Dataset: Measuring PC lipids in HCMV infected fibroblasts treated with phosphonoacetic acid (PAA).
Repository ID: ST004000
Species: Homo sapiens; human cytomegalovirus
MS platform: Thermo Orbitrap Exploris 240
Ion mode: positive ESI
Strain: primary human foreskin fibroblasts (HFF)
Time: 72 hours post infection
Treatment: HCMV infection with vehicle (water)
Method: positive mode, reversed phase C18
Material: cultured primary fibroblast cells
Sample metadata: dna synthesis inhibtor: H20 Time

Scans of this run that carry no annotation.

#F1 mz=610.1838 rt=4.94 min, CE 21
dominant [over 40%]: 355.0695, 610.1827
intermediate [10 to 40%]: 114.9098, 190.0705, 221.0844, 250.2272, 281.0517, 299.0612, 340.2548
minor [up to 10%]: 267.7968

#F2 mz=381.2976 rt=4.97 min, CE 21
dominant [over 40%]: 381.2977
minor [up to 10%]: 52.9644, 59.0529, 260.8092, 271.3100

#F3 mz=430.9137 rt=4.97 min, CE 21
dominant [over 40%]: 158.9640, 311.2944
intermediate [10 to 40%]: 131.8634, 157.1451, 223.1697, 312.2969, 361.0281
minor [up to 10%]: 51.9988, 80.9650, 146.9047

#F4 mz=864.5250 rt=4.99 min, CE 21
dominant [over 40%]: 864.5268
intermediate [10 to 40%]: 105.0699, 122.9986, 133.0860, 275.7331, 289.0406, 336.7987, 376.9402
minor [up to 10%]: 147.0960, 216.8182

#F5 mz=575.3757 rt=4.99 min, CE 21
dominant [over 40%]: 575.3763
minor [up to 10%]: 95.0224, 102.1276, 184.0730

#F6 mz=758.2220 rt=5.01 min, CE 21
dominant [over 40%]: 758.2214
intermediate [10 to 40%]: 203.0850, 281.0507, 299.0613, 355.0707, 359.0288, 415.0362, 429.0890, 503.1076
minor [up to 10%]: 87.9189, 120.9422, 129.9388, 149.0450, 167.0559, 184.0730, 221.0844, 225.0428, 239.0951, 333.0036, 341.0175, 342.2548, 344.9761

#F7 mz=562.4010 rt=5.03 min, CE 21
dominant [over 40%]: 88.1121
intermediate [10 to 40%]: 562.4009
minor [up to 10%]: 60.0276, 65.9409, 95.8829, 106.1438, 148.8426, 197.9705, 253.1640, 261.9228, 335.9897, 455.8370

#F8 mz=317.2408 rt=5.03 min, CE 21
dominant [over 40%]: 102.1278
intermediate [10 to 40%]: 133.9848, 183.9274, 198.2369, 215.2667, 223.0179, 253.8265, 299.1628

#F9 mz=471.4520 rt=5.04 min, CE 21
dominant [over 40%]: 88.1123, 137.0081, 471.4496
intermediate [10 to 40%]: 413.0815

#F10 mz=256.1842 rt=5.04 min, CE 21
dominant [over 40%]: 256.1845
intermediate [10 to 40%]: 88.0758, 203.0850

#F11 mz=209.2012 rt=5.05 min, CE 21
dominant [over 40%]: 209.2011
minor [up to 10%]: 149.0234, 167.0338, 176.8501, 177.1156

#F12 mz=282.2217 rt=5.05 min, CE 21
dominant [over 40%]: 282.2217
minor [up to 10%]: 90.9766, 100.8924, 254.7917

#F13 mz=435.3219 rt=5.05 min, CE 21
dominant [over 40%]: 184.9006, 262.7910, 266.1866, 289.8486, 299.2369, 315.3080

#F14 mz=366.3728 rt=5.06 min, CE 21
dominant [over 40%]: 366.3730
minor [up to 10%]: 140.1475, 198.9906, 284.2948, 294.1348

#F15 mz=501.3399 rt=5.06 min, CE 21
dominant [over 40%]: 501.3392
minor [up to 10%]: 203.0705, 225.9582, 233.2623, 256.1201, 407.4773, 436.1591

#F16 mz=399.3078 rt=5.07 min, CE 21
dominant [over 40%]: 399.3076
minor [up to 10%]: 80.9476, 125.0510, 161.8653, 177.8578, 199.0731, 295.3408, 299.1611

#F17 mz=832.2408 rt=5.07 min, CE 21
dominant [over 40%]: 355.0694, 832.2397
intermediate [10 to 40%]: 221.0840, 299.0623
minor [up to 10%]: 225.0430, 239.0947, 281.0513, 415.0366, 432.9509, 457.4119, 577.7903, 714.0972

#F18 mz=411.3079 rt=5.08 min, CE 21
dominant [over 40%]: 411.3083
minor [up to 10%]: 78.9850, 241.7930, 250.1880

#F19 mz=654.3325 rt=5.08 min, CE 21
dominant [over 40%]: 184.0732, 581.2429, 622.4067, 637.3027
intermediate [10 to 40%]: 102.1279, 107.0030, 221.9746, 514.5565, 646.3860, 654.3336

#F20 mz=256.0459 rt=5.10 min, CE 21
dominant [over 40%]: 256.2632
minor [up to 10%]: 256.0462, 256.1845

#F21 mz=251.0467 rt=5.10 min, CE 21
dominant [over 40%]: 251.0467
minor [up to 10%]: 71.0334, 85.9620, 98.9836, 143.9761, 185.0545, 223.0747, 244.8197

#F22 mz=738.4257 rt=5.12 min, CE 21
dominant [over 40%]: 102.1277
intermediate [10 to 40%]: 93.1055, 184.0731, 203.8318, 239.9015, 416.3119, 599.4709, 618.1962, 738.4247

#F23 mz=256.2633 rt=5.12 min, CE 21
dominant [over 40%]: 256.2634
minor [up to 10%]: 256.0460, 256.1845

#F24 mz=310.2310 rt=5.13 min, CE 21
dominant [over 40%]: 207.1858, 310.2313
intermediate [10 to 40%]: 125.1074
minor [up to 10%]: 174.7915, 211.1787

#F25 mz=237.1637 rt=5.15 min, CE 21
dominant [over 40%]: 237.1637
intermediate [10 to 40%]: 131.0855
minor [up to 10%]: 85.8950, 107.0858, 195.1172, 198.1810, 212.2326, 219.2102, 222.1404, 230.2147

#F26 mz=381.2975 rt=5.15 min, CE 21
dominant [over 40%]: 381.2977
minor [up to 10%]: 80.9918, 165.1361, 173.9538

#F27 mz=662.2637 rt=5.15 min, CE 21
dominant [over 40%]: 526.2878, 662.2630
intermediate [10 to 40%]: 184.0736, 465.2345
minor [up to 10%]: 77.0079, 139.9097, 167.9801, 395.4485, 512.8669

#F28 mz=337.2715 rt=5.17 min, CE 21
dominant [over 40%]: 337.2716
minor [up to 10%]: 105.8868, 122.0180, 175.9412, 202.0897, 308.0475, 321.3150

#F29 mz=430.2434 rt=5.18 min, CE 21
dominant [over 40%]: 158.9642, 203.0854, 311.2954, 430.2420
intermediate [10 to 40%]: 98.9840, 208.9527, 211.8091
minor [up to 10%]: 74.0960, 264.8954

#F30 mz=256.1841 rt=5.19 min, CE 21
dominant [over 40%]: 256.1845
minor [up to 10%]: 88.0756

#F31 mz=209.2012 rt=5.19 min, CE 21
dominant [over 40%]: 209.2011
minor [up to 10%]: 149.0232, 167.0342

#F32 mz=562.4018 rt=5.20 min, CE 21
dominant [over 40%]: 88.1121
intermediate [10 to 40%]: 97.1259, 146.0895, 154.9402, 169.1401, 207.8396, 290.7446, 361.0537

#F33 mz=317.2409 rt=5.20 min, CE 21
dominant [over 40%]: 102.1278
intermediate [10 to 40%]: 100.0412, 238.7965, 242.9839, 285.2977

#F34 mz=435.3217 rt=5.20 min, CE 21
dominant [over 40%]: 203.0863
intermediate [10 to 40%]: 72.9739, 118.1143, 123.8837, 139.1042

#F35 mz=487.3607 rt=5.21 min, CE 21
dominant [over 40%]: 487.3602
minor [up to 10%]: 125.1544, 181.1755, 187.0014, 199.2149, 301.8306

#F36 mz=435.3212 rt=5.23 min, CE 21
dominant [over 40%]: 58.1246, 62.8322, 74.7347, 75.4172, 82.6967, 94.6145, 96.3990, 96.5491, 103.4492, 138.8289, 214.7057, 256.5310, 269.9043, 317.9267, 423.5742

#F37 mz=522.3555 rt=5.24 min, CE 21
dominant [over 40%]: 184.0734, 522.3544
intermediate [10 to 40%]: 104.1070, 203.0850
minor [up to 10%]: 58.9767, 85.9524, 387.3532

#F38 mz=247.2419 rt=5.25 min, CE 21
dominant [over 40%]: 247.2420
intermediate [10 to 40%]: 174.9726
minor [up to 10%]: 76.8823, 95.0858, 97.9953, 120.9287, 121.1011, 135.1169, 149.1329, 202.2108, 222.0078, 234.7644

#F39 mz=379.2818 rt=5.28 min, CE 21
dominant [over 40%]: 379.2820
intermediate [10 to 40%]: 203.0855
minor [up to 10%]: 56.0319, 62.9710, 64.9773, 145.1630, 246.1480

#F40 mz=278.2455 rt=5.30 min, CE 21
dominant [over 40%]: 278.2455
intermediate [10 to 40%]: 149.0234
minor [up to 10%]: 61.9161, 121.1285, 167.0341, 196.9255, 216.7722

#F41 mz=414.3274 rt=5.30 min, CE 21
dominant [over 40%]: 414.3266
minor [up to 10%]: 301.1424, 302.1450

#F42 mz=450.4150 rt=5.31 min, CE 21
dominant [over 40%]: 60.0808
minor [up to 10%]: 71.0856, 149.0233, 167.0339, 391.2845, 450.4150

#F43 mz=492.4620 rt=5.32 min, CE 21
dominant [over 40%]: 102.1277
minor [up to 10%]: 85.1012, 158.9640, 367.3761, 492.4622

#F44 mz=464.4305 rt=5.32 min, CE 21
dominant [over 40%]: 74.0964
minor [up to 10%]: 57.0699, 102.1277, 202.0666, 391.2838, 464.4304

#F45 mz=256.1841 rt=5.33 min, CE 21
dominant [over 40%]: 256.1844
intermediate [10 to 40%]: 194.0092
minor [up to 10%]: 88.0757

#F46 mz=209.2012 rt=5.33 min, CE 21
dominant [over 40%]: 209.2012
minor [up to 10%]: 104.1257, 122.1402, 149.0234, 191.0696

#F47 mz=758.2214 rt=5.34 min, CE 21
dominant [over 40%]: 758.2211
intermediate [10 to 40%]: 184.0732, 281.0508, 299.0620, 341.0179, 355.0698, 359.0294, 415.0363, 429.0882, 503.1060
minor [up to 10%]: 127.9985, 149.0300, 149.0450, 221.0844, 225.0426, 239.0939, 344.1971, 396.8541, 639.1743, 718.0151

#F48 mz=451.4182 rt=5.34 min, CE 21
dominant [over 40%]: 60.0808
intermediate [10 to 40%]: 61.0841
minor [up to 10%]: 50.9993, 60.9625, 149.0234, 150.0264, 170.1827, 337.2281, 392.2861, 394.8892, 395.6534, 451.4169

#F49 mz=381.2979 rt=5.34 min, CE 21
dominant [over 40%]: 381.2985
minor [up to 10%]: 79.0744

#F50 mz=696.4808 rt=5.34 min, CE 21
dominant [over 40%]: 184.0733, 664.4538
intermediate [10 to 40%]: 696.4837
minor [up to 10%]: 89.0343, 96.9685, 154.9492, 158.9639, 178.1340, 273.6988, 309.2784, 332.0105, 404.1274, 413.2675, 665.4555, 677.2108

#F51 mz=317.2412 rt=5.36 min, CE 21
dominant [over 40%]: 102.1277
intermediate [10 to 40%]: 124.9805, 170.0910, 285.2976

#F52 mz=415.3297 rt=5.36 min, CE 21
dominant [over 40%]: 415.3296
minor [up to 10%]: 64.9921, 97.8648, 119.0853, 133.0858, 259.8193

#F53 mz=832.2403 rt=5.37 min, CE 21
dominant [over 40%]: 355.0699, 832.2390
intermediate [10 to 40%]: 184.0737, 203.0863, 221.0843, 299.0620, 359.0274, 415.0376
minor [up to 10%]: 87.9243, 102.8592, 149.0448, 182.8104, 281.0518, 285.0100, 285.9917, 389.3239, 483.0241, 570.0474, 711.2581

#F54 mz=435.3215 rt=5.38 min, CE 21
dominant [over 40%]: 435.3245
intermediate [10 to 40%]: 57.6641, 71.1704, 82.9543, 83.2708, 132.9093, 154.6094

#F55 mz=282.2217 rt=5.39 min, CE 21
dominant [over 40%]: 282.2216
minor [up to 10%]: 69.0697, 71.0855, 97.1008, 97.9784, 145.9143, 177.1626, 247.2424, 265.2518

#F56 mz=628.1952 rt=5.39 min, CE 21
dominant [over 40%]: 355.0704, 371.1023
intermediate [10 to 40%]: 102.1282, 158.9642, 223.0634, 233.7460, 266.7826, 281.0515, 299.0623, 427.9762, 445.1190, 467.0840, 628.1962
minor [up to 10%]: 105.9241

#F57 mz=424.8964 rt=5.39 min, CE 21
dominant [over 40%]: 158.9640, 239.1497, 288.9214, 424.8965
intermediate [10 to 40%]: 56.0219, 90.9765, 139.1429, 344.3017

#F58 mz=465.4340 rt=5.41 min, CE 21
dominant [over 40%]: 74.0964
intermediate [10 to 40%]: 75.0998
minor [up to 10%]: 102.1277, 122.0218, 122.8530, 127.0402, 142.9966, 251.2151, 294.3152, 312.3278, 320.3203, 354.7997

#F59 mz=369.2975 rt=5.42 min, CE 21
dominant [over 40%]: 369.2975
minor [up to 10%]: 55.9152, 78.1086, 86.0600, 103.0863, 230.9521, 351.0149

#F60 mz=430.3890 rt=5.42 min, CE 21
dominant [over 40%]: 158.9640
intermediate [10 to 40%]: 60.0809, 311.2948, 360.0282, 430.3884
minor [up to 10%]: 148.1298, 173.1046, 198.0819, 214.0427, 251.0579

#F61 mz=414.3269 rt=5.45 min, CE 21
dominant [over 40%]: 302.1440, 414.3219
intermediate [10 to 40%]: 301.1403
minor [up to 10%]: 80.9477, 171.0055, 189.0157, 190.0196

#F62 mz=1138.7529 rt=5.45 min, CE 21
dominant [over 40%]: 1138.7540
intermediate [10 to 40%]: 563.2266, 619.2905, 675.3517, 729.2897, 731.4153, 787.4745, 843.5366
minor [up to 10%]: 219.1744, 288.2619, 369.4571, 415.1743, 471.2369, 564.2291, 605.8720, 668.8069, 711.2817, 732.4155, 767.3417, 785.3511, 833.0112, 841.4179

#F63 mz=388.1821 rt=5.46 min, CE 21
dominant [over 40%]: 203.0849, 311.0979
intermediate [10 to 40%]: 59.9420, 130.9672
